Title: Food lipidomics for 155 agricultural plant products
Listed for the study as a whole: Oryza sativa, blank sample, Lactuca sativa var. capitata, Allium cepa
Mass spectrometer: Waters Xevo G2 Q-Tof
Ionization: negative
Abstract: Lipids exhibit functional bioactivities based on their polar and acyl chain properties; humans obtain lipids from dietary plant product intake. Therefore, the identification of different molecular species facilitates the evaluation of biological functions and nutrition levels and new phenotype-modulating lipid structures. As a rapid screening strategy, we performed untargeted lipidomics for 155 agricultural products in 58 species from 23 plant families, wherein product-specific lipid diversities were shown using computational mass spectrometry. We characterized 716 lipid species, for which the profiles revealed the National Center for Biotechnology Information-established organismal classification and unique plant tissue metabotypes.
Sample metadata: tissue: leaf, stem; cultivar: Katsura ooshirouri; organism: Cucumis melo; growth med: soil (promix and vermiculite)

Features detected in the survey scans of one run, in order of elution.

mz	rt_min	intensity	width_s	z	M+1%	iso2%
998.5067	4.95	7.4e2	7	-	-	-
840.5751	4.95	1.3e3	8	-	-	-
935.5159	4.96	2.2e3	4	1	62	52
195.8109	4.96	7.8e2	6	-	-	-
800.5459	4.96	7.3e2	14	-	-	-
788.6136	4.97	8.3e2	4	-	-	-
158.9768	4.97	1.1e3	2	-	-	-
842.6326	4.98	1.7e3	3	-	-	-
859.6165	4.99	8.4e2	1	-	-	-
158.9747	5.00	1.2e3	8	-	-	-
832.6061	5.00	2.5e3	8	1	56	-
788.6259	5.00	1.1e3	2	-	-	-
951.5103	5.00	7.4e2	2	-	-	-
840.5768	5.00	1.2e3	6	-	-	-
767.5602	5.00	1.2e3	4	1	54	-
830.5870	5.00	1.2e3	2	-	-	-
996.7001	5.00	8.4e2	4	1	67	-
100.9339	5.03	1.6e3	14	-	-	-
462.4037	5.03	9.3e2	4	-	-	-
997.5209	5.04	1.7e3	14	1	56	-
864.6421	5.05	2.6e3	4	1	46	-
988.6378	5.05	1.2e3	4	-	-	-
197.8090	5.05	7.8e2	2	-	-	-
864.6322	5.06	2.4e3	5	1	50	-
874.6617	5.06	3.7e3	4	1	54	16
828.6528	5.06	1.0e3	4	1	66	-
771.5756	5.06	1.6e3	4	1	33	-
543.4605	5.06	7.7e2	3	-	-	-
891.6545	5.07	2.0e3	4	1	61	-
842.5931	5.07	7.4e2	2	-	-	-
972.5268	5.07	8.6e2	2	-	-	-
989.6338	5.08	9.5e2	4	-	-	-
770.5709	5.08	3.2e3	5	-	-	-
953.5289	5.10	2.6e3	7	1	69	41
195.8111	5.10	8.0e2	4	-	-	-
972.5087	5.10	7.7e2	3	1	63	-
522.4928	5.10	7.6e2	3	-	-	-
972.5287	5.11	9.0e2	7	-	-	-
840.5684	5.11	9.7e2	3	-	-	-
998.5238	5.12	9.1e2	6	-	-	-
109.0409	5.12	9.0e2	9	-	-	-
669.4517	5.12	8.6e2	17	-	-	-
987.5176	5.13	7.6e2	3	-	-	-
195.8128	5.14	8.8e2	4	-	-	-
986.5169	5.16	8.6e2	7	-	-	-
970.5263	5.16	3.6e3	9	-	-	-
858.6300	5.16	7.6e2	3	-	-	-
669.4469	5.17	9.0e2	2	-	-	-
453.4340	5.17	8.8e2	2	1	40	-
693.4522	5.17	7.4e2	3	-	-	-
969.5230	5.17	4.6e3	11	-	-	-
609.5578	5.17	2.5e3	4	1	50	-
971.5267	5.17	2.3e3	12	-	-	-
158.9768	5.18	1.3e3	6	1	17	-
802.6331	5.19	1.5e3	5	1	60	-
453.4289	5.19	1.0e3	5	-	-	-
698.5966	5.19	1.0e3	3	1	44	-
715.5862	5.19	9.9e2	2	-	-	-
883.5427	5.19	9.7e2	6	1	56	-
972.7053	5.19	8.6e2	4	1	76	22
395.3897	5.20	1.3e3	4	-	-	-
195.8096	5.22	9.0e2	16	-	-	-
1053.5131	5.23	3.1e3	10	-	-	-
1287.9229	5.23	2.1e3	4	-	-	-
1289.9250	5.23	1.6e3	4	-	-	-
197.8093	5.23	1.5e3	10	-	-	-
987.5551	5.23	1.5e3	10	-	-	-
991.5394	5.23	1.1e3	7	-	-	-
1001.5286	5.23	7.6e2	4	-	-	-
951.5490	5.26	1.6e4	6	1	81	45
954.5268	5.26	7.5e3	10	1	69	-
927.5060	5.26	3.5e3	10	1	81	74
981.5323	5.26	1.8e3	9	1	57	-
989.5017	5.26	1.6e3	12	1	50	-
930.5191	5.26	1.1e3	6	-	-	-
1079.4108	5.26	8.7e2	6	-	-	-
957.5372	5.26	8.6e2	10	1	48	-
219.8485	5.26	8.4e2	9	-	-	-
937.5334	5.28	5.9e5	6	1	74	42
939.7019	5.28	2.5e3	6	-	-	-
1081.4074	5.28	9.1e2	7	-	-	-
1038.4637	5.28	7.4e2	8	-	-	-
888.6772	5.30	8.3e3	7	-	-	-
842.6733	5.30	2.6e3	7	1	46	-
796.5892	5.30	1.5e3	10	1	57	-
1022.5216	5.30	8.1e2	11	1	67	-
1051.5113	5.32	6.1e3	12	1	82	-
975.5602	5.32	2.5e3	10	-	-	-
178.8424	5.32	2.2e3	12	-	-	-
905.6679	5.32	1.9e3	8	1	67	-
978.5573	5.32	1.5e3	10	1	38	32
176.8436	5.32	1.4e3	13	-	-	-
1054.5098	5.32	1.4e3	11	-	-	-
988.5580	5.32	1.3e3	9	-	-	-
1002.6520	5.32	9.1e2	6	1	31	-
976.5534	5.35	3.1e3	11	-	-	-
878.6481	5.35	1.7e3	8	-	-	-
1007.5449	5.35	8.0e2	10	1	83	78
536.5076	5.37	2.4e3	4	1	33	-
879.6354	5.38	5.2e3	4	1	63	27
